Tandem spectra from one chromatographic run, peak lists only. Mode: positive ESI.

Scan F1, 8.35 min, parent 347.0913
m/z 95.0859:488 | 171.1170:453 | 179.0493:2156 | 187.1119:464 | 195.1166:455 | 199.1116:446 | 213.1277:547 | 227.1065:453 | 251.0337:10000 | 255.1374:486 | 269.0443:526 | 287.1642:475 | 301.1794:470 | 329.1748:508.

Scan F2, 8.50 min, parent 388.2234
m/z 57.0707:980 | 74.0971:10000 | 89.0603:356 | 219.1354:883 | 241.0972:5889 | 283.1074:3748 | 315.1341:1302.

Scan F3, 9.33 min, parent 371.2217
m/z 69.0703:1218 | 74.0968:1433 | 81.0704:1049 | 93.0702:1023 | 95.0859:1223 | 107.0858:1317 | 119.0857:1396 | 145.1007:1158 | 173.0950:1151 | 209.1321:995 | 217.9578:2251 | 223.1488:989 | 311.1639:1046 | 371.2250:10000.

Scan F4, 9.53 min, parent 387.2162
m/z 74.0969:1930 | 81.0704:2079 | 93.0701:2078 | 95.0859:2705 | 107.0856:2529 | 109.1014:1760 | 121.1015:2169 | 131.0858:1903 | 133.1014:2157 | 145.1015:2155 | 157.1009:1741 | 173.0961:1819 | 225.1270:1870 | 387.2217:10000.

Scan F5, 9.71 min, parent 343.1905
m/z 81.0704:2335 | 93.0701:1940 | 95.0859:2195 | 107.0858:1906 | 121.1014:2231 | 131.0857:2134 | 133.1019:1858 | 145.1012:1943 | 159.1170:1995 | 169.1014:1919 | 209.1327:1899 | 283.1690:3196 | 311.1645:2025 | 343.1889:10000.

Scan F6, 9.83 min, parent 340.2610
m/z 57.0706:1396 | 69.0706:397 | 74.0970:10000 | 81.0704:487 | 97.0651:368 | 98.9847:3994 | 109.1012:399 | 124.0839:379 | 140.0570:370 | 195.1752:858 | 261.8380:346 | 280.1419:403 | 290.2188:392 | 303.3282:393.

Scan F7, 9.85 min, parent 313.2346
m/z 81.0705:2175 | 95.0861:2349 | 147.1169:1914 | 157.1012:1969 | 169.1009:1962 | 171.1160:2295 | 183.1170:1675 | 197.1324:1973 | 211.1481:2607 | 216.8349:2893 | 239.1411:2211 | 253.1584:2260 | 295.1687:1753 | 313.2334:10000.

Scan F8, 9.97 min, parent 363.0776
m/z 55.0548:1135 | 57.0705:1382 | 69.0704:1537 | 81.0703:1493 | 95.0858:2225 | 105.0698:1683 | 107.0857:1174 | 109.1014:1707 | 119.0857:2095 | 121.1013:1469 | 131.0853:1307 | 159.1162:1120 | 173.0951:1175 | 363.0780:10000.

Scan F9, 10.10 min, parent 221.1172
m/z 57.0706:3359 | 71.0498:1301 | 81.0705:1277 | 95.0859:1204 | 119.0857:1246 | 133.1011:1587 | 137.0599:2861 | 147.1170:1289 | 161.0961:6782 | 165.0547:9961 | 175.1119:2108 | 179.1068:10000 | 203.1063:1349 | 221.1162:7661.

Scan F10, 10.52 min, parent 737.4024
m/z 74.0971:1368 | 81.9314:385 | 83.0110:632 | 111.0421:1249 | 127.0372:1113 | 155.0684:616 | 160.9979:403 | 171.0629:999 | 199.0946:1150 | 215.0894:426 | 220.2037:627 | 303.3260:447 | 343.7063:415 | 737.4001:10000.

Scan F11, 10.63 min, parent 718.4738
m/z 57.0706:1184 | 74.0970:10000 | 95.0864:504 | 99.0042:527 | 112.1496:550 | 272.1020:542 | 303.3260:1008 | 360.0806:557 | 374.7601:552 | 637.3453:595 | 658.2578:621.

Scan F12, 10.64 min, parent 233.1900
m/z 95.0861:3240 | 105.0702:1548 | 109.1014:1703 | 113.0966:3345 | 119.0858:5098 | 121.1014:1578 | 133.1010:1462 | 159.1163:1653 | 175.1481:1885 | 177.1272:2673 | 191.1432:10000 | 215.1794:2264 | 217.1927:2487 | 233.1936:6094.

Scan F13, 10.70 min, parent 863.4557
m/z 74.0968:1541 | 95.9367:548 | 253.1460:542 | 261.9197:574 | 395.2207:1292 | 672.3093:554 | 863.4570:10000.

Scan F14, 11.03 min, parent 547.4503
m/z 57.0707:1312 | 74.0971:10000 | 75.1004:373 | 81.0706:430 | 95.0863:362 | 123.0002:408 | 217.8140:1278 | 244.1126:351 | 319.3007:403 | 336.3250:441 | 397.9143:332 | 469.7183:379.

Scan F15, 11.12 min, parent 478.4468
m/z 57.0706:1305 | 69.9553:525 | 74.0970:10000 | 87.0746:511 | 102.0787:561 | 147.9133:549 | 179.0596:602 | 216.9610:2378 | 248.9068:555 | 449.9208:541.

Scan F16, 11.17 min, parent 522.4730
m/z 57.0707:1020 | 74.0971:10000 | 218.0640:1382 | 283.2644:309 | 303.3310:450.

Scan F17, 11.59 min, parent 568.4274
m/z 57.0707:1104 | 74.0970:10000 | 89.0605:499 | 217.7980:2139.

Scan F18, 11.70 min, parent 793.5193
m/z 65.9427:404 | 74.0971:5200 | 116.9965:452 | 171.8994:570 | 217.7892:2467 | 303.3310:708 | 335.1199:490 | 335.1653:10000 | 353.1762:722 | 362.7574:469 | 376.1906:1458 | 466.4469:482 | 475.0200:475 | 557.1041:399.

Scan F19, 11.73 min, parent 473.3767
m/z 57.0705:973 | 74.0970:10000 | 217.2508:1703 | 303.3434:523 | 443.1015:487 | 457.1168:485 | 458.1217:725.

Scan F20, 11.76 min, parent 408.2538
m/z 57.0706:944 | 74.0970:10000 | 205.2378:472 | 217.8639:2717 | 243.1980:475 | 335.1638:3030.

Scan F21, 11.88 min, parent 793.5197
m/z 57.0708:583 | 74.0970:3931 | 206.1912:351 | 303.3241:970 | 335.1649:10000 | 353.1776:471 | 376.1913:1508 | 408.1815:361 | 408.2496:594.

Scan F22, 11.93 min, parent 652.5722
m/z 57.0707:1127 | 74.0970:10000 | 93.0271:629 | 303.3262:1083 | 380.1137:601.

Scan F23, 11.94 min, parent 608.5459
m/z 57.0707:1011 | 74.0971:10000 | 303.3312:618.

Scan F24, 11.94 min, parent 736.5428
m/z 57.0706:1417 | 74.0970:10000 | 217.0423:1611 | 303.3406:339 | 357.1425:554 | 383.1412:463 | 439.2016:590 | 495.2630:878 | 551.3230:418.

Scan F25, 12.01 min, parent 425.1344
m/z 74.0970:446 | 303.3477:339 | 357.1467:10000 | 398.1769:410.

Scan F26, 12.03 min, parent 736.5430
m/z 57.0705:1809 | 74.0970:10000 | 303.3150:852 | 357.1457:638 | 439.2029:631 | 495.2613:1059 | 664.8113:473.

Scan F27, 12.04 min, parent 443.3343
m/z 68.8989:424 | 185.0294:1049 | 366.9669:470 | 394.1655:422 | 402.0269:468 | 443.3353:10000.

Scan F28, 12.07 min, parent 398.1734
m/z 73.9851:493 | 74.0971:1052 | 102.0873:574 | 217.7821:2756 | 303.3269:724 | 325.1368:610 | 357.1469:10000.

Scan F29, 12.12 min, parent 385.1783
m/z 74.0970:3958 | 86.8781:494 | 101.0653:439 | 124.1610:543 | 303.3179:1155 | 303.3510:562 | 328.1809:515 | 385.1802:10000.

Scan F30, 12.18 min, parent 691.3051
m/z 74.0969:629 | 357.1469:10000 | 398.1741:330 | 691.3094:1100.

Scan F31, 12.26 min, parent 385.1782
m/z 50.0180:359 | 51.9575:345 | 74.0969:1011 | 130.8316:400 | 223.7734:405 | 224.8445:403 | 303.8654:377 | 385.1815:10000.

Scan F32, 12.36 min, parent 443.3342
m/z 118.8529:302 | 143.1220:399 | 148.0487:281 | 155.0193:444 | 185.0295:1066 | 303.3304:707 | 308.2074:370 | 443.3354:10000.

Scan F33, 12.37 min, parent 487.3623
m/z 70.8988:298 | 74.0970:2312 | 217.9619:1932 | 303.3118:435 | 321.3459:332 | 334.2423:381 | 384.2628:393 | 460.2765:417 | 487.3599:10000.

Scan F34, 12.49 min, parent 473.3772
m/z 57.0706:998 | 74.0970:10000 | 182.0042:569 | 373.8808:491.

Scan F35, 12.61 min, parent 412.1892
m/z 70.0251:355 | 74.0971:1172 | 89.9125:375 | 118.9226:409 | 127.1295:494 | 129.9883:1089 | 146.1780:456 | 218.2618:1844 | 303.3269:511 | 355.7995:512 | 371.1625:10000.

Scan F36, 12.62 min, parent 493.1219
m/z 51.0103:500 | 74.0970:663 | 148.9244:681 | 210.1851:1515 | 338.3614:497 | 357.1465:10000 | 399.2394:504 | 413.3244:6758.

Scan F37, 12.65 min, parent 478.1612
m/z 56.9551:393 | 62.9823:456 | 74.0971:1207 | 121.8806:403 | 216.8321:3215 | 303.3167:948 | 317.0880:440 | 371.1623:10000 | 384.2093:430 | 411.8976:451.

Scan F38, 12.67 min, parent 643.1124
m/z 74.0969:581 | 90.9770:1149 | 158.9632:413 | 371.1624:10000 | 371.2416:322 | 412.1880:470 | 439.1512:1167.

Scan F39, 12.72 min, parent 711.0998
m/z 90.9770:986 | 216.8114:1483 | 303.3253:593 | 371.1626:10000 | 439.1490:2612.

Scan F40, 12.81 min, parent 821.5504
m/z 74.0969:3096 | 210.1829:460 | 231.2051:535 | 277.1139:550 | 303.3204:928 | 349.1810:10000 | 390.2071:1562 | 705.0838:503 | 723.6681:576.

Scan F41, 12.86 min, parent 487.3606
m/z 74.0968:1265 | 217.0707:2321 | 303.3192:629 | 414.8869:360 | 458.5184:372 | 487.3615:10000.

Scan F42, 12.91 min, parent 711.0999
m/z 74.0970:333 | 90.9770:707 | 217.0425:1180 | 371.1627:10000 | 371.2162:402 | 412.1887:507 | 439.1509:2076.

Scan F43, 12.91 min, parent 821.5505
m/z 60.9290:602 | 74.0970:3960 | 122.1296:612 | 141.9091:552 | 146.0595:588 | 349.1810:10000 | 390.2085:1345.

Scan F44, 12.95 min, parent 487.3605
m/z 74.0970:1254 | 196.0157:351 | 198.0671:321 | 216.7596:1024 | 216.7853:1869 | 224.2244:376 | 303.3146:763 | 303.3509:375 | 348.1420:338 | 487.3612:10000.

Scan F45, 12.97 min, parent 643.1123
m/z 90.9773:1160 | 158.9638:560 | 217.1531:950 | 303.3408:309 | 371.1626:10000 | 412.1869:414 | 439.1498:1317.

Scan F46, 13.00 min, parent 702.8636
m/z 57.9724:643 | 74.0967:627 | 90.9772:7671 | 91.0108:685 | 158.9642:6245 | 225.9785:589 | 226.9292:967 | 226.9517:10000 | 371.1645:1013 | 623.7528:583.

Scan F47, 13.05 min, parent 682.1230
m/z 74.0967:782 | 90.9770:662 | 129.9875:1332 | 213.7790:381 | 217.1965:1951 | 303.3430:463 | 371.1627:10000 | 412.1880:470 | 439.1496:724 | 478.1610:597.

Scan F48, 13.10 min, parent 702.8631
m/z 74.0967:592 | 90.9772:6880 | 158.9642:6592 | 193.1112:446 | 226.9515:10000 | 260.0664:588 | 266.7009:530 | 303.3286:1339 | 315.9654:523 | 371.1611:1146 | 505.0190:603 | 515.7275:517 | 692.3012:630.

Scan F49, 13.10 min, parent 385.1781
m/z 66.0009:593 | 219.8082:2013 | 303.3369:820 | 385.1787:10000.

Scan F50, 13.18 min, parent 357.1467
m/z 159.9681:709 | 162.0633:553 | 357.1466:10000.

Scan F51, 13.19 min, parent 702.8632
m/z 72.9396:329 | 74.0974:405 | 90.9772:6304 | 100.9448:392 | 150.1855:354 | 158.9643:4771 | 226.9516:10000 | 294.9374:565 | 303.3223:1201 | 371.1632:848 | 499.6677:392 | 544.2145:406.

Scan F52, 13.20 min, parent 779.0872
m/z 74.0974:447 | 90.9772:1202 | 158.9642:492 | 371.1623:10000 | 439.1487:3025 | 455.3681:335 | 507.1376:420.

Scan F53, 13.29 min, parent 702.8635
m/z 78.1128:363 | 90.9771:7632 | 158.9640:7007 | 226.9515:10000 | 262.8473:501 | 280.2863:404 | 303.3089:876 | 371.1597:892.

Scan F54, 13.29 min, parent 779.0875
m/z 74.0969:358 | 90.9772:1010 | 158.9644:439 | 159.0480:308 | 218.2614:1092 | 371.1628:10000 | 439.1485:2803 | 495.7884:307 | 623.7487:305.

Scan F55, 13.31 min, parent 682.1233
m/z 59.0499:381 | 62.9826:422 | 74.0970:526 | 81.9356:334 | 90.9771:632 | 129.9874:1423 | 248.8370:432 | 303.3352:676 | 371.1124:686 | 371.1625:10000 | 439.1500:621 | 478.1620:407 | 487.6784:357.

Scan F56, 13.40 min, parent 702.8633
m/z 74.0967:348 | 90.9771:7090 | 158.9642:6689 | 166.1953:447 | 226.7606:481 | 226.9512:10000 | 290.0132:411 | 301.0655:487 | 303.3393:746 | 371.1612:681.

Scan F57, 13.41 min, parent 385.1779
m/z 218.7881:1671 | 218.8147:1328 | 247.3126:577 | 303.3161:548 | 385.1783:10000.

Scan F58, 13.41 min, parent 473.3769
m/z 57.0705:722 | 74.0970:10000 | 303.3253:515.

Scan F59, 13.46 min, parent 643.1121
m/z 90.9771:1052 | 158.9640:446 | 371.1629:10000 | 412.1876:370 | 439.1474:1175.

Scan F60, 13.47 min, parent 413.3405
m/z 57.0705:607 | 74.0970:10000 | 372.1653:1203.

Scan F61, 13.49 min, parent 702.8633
m/z 74.0971:4126 | 75.1001:490 | 90.9770:6787 | 95.8678:438 | 158.9642:6006 | 218.8705:1945 | 226.9515:10000 | 294.9416:480 | 303.3285:664 | 362.9272:536 | 650.6147:576.

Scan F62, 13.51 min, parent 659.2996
m/z 142.9385:1207 | 225.0136:316 | 311.1259:3169 | 371.1624:10000 | 412.1892:487 | 659.2928:383.

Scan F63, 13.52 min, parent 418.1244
m/z 62.9824:2264 | 74.0971:416 | 129.9875:1908 | 142.9385:5176 | 177.7830:306 | 303.3319:654 | 311.0857:465 | 311.1262:10000 | 352.1550:628.

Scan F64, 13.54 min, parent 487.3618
m/z 62.9824:480 | 74.0968:1035 | 76.0091:343 | 90.9771:350 | 142.9383:1216 | 147.0829:383 | 148.9054:335 | 303.3401:683 | 311.1250:775 | 312.1299:2358 | 487.3609:10000.

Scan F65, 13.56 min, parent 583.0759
m/z 90.9772:2671 | 142.9386:2147 | 158.9641:920 | 226.9506:308 | 311.1263:10000 | 352.1513:441 | 379.1136:1056.

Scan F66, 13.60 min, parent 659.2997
m/z 74.0969:381 | 142.9386:1301 | 216.8112:1865 | 303.3188:604 | 311.1262:2996 | 316.0911:332 | 371.1624:10000.

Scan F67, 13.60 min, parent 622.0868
m/z 62.9824:980 | 90.9770:1136 | 129.9879:3816 | 142.9385:1849 | 197.9749:578 | 303.3112:675 | 303.3439:667 | 311.1263:10000 | 379.1135:655 | 385.2695:562 | 418.1236:596 | 552.8666:471.

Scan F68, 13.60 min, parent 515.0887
m/z 90.9771:1063 | 142.9385:2224 | 311.1264:10000 | 352.1534:319 | 379.1128:767.

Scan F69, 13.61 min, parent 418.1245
m/z 62.9825:2284 | 129.9874:1957 | 142.9388:5312 | 250.8200:445 | 303.3195:788 | 311.1260:10000.

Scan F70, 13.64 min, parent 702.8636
m/z 74.0971:817 | 90.9771:6528 | 158.9641:5635 | 218.0350:500 | 218.0602:880 | 226.9516:10000 | 299.7141:317 | 303.3426:333 | 362.9247:753 | 478.4078:315.

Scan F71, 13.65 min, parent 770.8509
m/z 74.0972:408 | 74.9434:344 | 90.9771:5928 | 122.0643:311 | 158.9642:4524 | 226.9261:545 | 226.9515:10000 | 303.3076:572 | 303.3419:610 | 313.2371:383 | 362.9245:931 | 371.1622:546.

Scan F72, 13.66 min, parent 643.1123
m/z 58.0164:500 | 74.0968:709 | 90.9771:1037 | 100.8741:472 | 105.8972:470 | 371.1627:10000 | 439.1501:1234.

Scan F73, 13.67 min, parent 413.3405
m/z 57.0707:479 | 74.0970:10000 | 217.8080:955 | 217.8336:569 | 371.1613:398 | 372.1671:1247.

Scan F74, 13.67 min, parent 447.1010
m/z 90.9773:876 | 142.9386:3984 | 216.8009:2771 | 258.0076:367 | 303.3385:684 | 311.1266:10000 | 352.1523:442 | 407.9345:306 | 424.0445:356.

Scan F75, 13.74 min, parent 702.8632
m/z 90.9771:7378 | 158.9642:6558 | 218.0494:1378 | 226.9515:10000 | 294.9392:466 | 303.3204:325 | 362.9236:376.

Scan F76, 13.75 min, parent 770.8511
m/z 74.0969:484 | 90.9772:7295 | 158.9642:5708 | 226.9265:492 | 226.9517:10000 | 294.9392:572 | 303.3462:437 | 341.3102:414 | 362.9265:1030 | 371.1620:664 | 381.3978:333.

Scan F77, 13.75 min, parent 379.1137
m/z 90.9773:572 | 142.9385:5400 | 145.9464:503 | 160.9448:503 | 303.3289:1410 | 311.1266:10000.

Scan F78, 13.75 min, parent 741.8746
m/z 53.9079:530 | 75.0556:524 | 90.9771:6221 | 129.9878:10000 | 158.9641:4775 | 197.9750:2598 | 226.9515:6455 | 265.9619:7612 | 291.9887:659 | 303.3218:1864 | 527.2072:642 | 695.5166:593.

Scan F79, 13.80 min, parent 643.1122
m/z 65.0563:303 | 74.0970:1177 | 90.9773:1077 | 216.7644:1635 | 216.7899:510 | 233.1900:353 | 303.3251:611 | 371.1628:10000 | 439.1491:947.

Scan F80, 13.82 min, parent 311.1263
m/z 81.9831:441 | 142.9386:10000 | 242.0571:457 | 303.2922:495 | 303.3311:1128 | 311.1263:4724.

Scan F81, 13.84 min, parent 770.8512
m/z 90.9771:5830 | 158.9642:5669 | 216.8544:2515 | 226.9516:10000 | 303.3277:609 | 362.9261:790 | 371.1633:2094 | 396.7029:449.

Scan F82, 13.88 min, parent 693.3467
m/z 74.0967:247 | 77.0368:359 | 138.1756:222 | 217.8386:1114 | 226.9515:227 | 234.9849:229 | 275.7035:215 | 303.3043:195 | 303.3426:330 | 382.9052:208 | 530.4192:256 | 573.3967:1587 | 693.3470:10000.

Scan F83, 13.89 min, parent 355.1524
m/z 82.9452:193 | 90.9771:186 | 142.9387:6016 | 221.9483:327 | 275.1957:226 | 355.1529:10000.

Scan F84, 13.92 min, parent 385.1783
m/z 73.0293:486 | 74.0971:523 | 174.0763:496 | 219.0030:1517 | 303.3080:507 | 335.9888:442 | 385.1794:10000.

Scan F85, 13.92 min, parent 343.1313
m/z 73.0291:1838 | 150.1730:488 | 198.0882:1079 | 244.0925:2844 | 262.3297:515 | 302.8795:600 | 343.1310:10000.

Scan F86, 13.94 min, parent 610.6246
m/z 57.0708:307 | 74.0970:2157 | 168.9123:341 | 225.0021:444 | 281.2952:2966 | 282.2790:10000 | 293.0726:341 | 299.3058:2700 | 537.5354:517.

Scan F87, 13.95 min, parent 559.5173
m/z 82.9455:1067 | 90.9772:1936 | 158.9639:674 | 191.0535:563 | 196.8764:618 | 207.0042:535 | 217.0541:3743 | 303.3257:1220 | 355.1504:837 | 559.5179:10000.

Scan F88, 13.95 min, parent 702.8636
m/z 90.9771:5435 | 158.9641:5078 | 226.9514:10000 | 362.9260:576.

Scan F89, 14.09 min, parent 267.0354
m/z 73.0474:10000 | 81.0703:1182 | 91.0579:8593 | 211.0282:1455 | 229.0015:3994 | 252.9840:2501 | 256.9792:1425 | 265.0207:2041 | 267.0320:1228.

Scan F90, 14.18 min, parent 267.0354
m/z 62.9736:334 | 73.0474:10000 | 91.0578:9481 | 211.0257:534 | 225.0426:816 | 227.0224:1110 | 229.0014:3422 | 240.9479:345 | 247.0110:601 | 248.9905:332 | 251.0031:1041 | 252.9831:2861 | 265.0194:2353 | 267.0350:1961.

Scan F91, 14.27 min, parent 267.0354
m/z 61.0110:393 | 73.0474:10000 | 91.0578:9404 | 114.0733:354 | 211.0275:609 | 225.0430:698 | 227.0214:1139 | 229.0015:3626 | 247.0115:560 | 248.9886:347 | 251.0045:910 | 252.9834:3008 | 265.0196:2178 | 267.0347:2045.

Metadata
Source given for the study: environmental samples
MS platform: Q Exactive HF
Preparation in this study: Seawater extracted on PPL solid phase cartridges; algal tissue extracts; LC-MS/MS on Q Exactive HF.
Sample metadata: material: seawater dissolved organic matter; setting: kelp forest site 1; extract: PPL solid phase extraction; water position: Benthos
Dataset: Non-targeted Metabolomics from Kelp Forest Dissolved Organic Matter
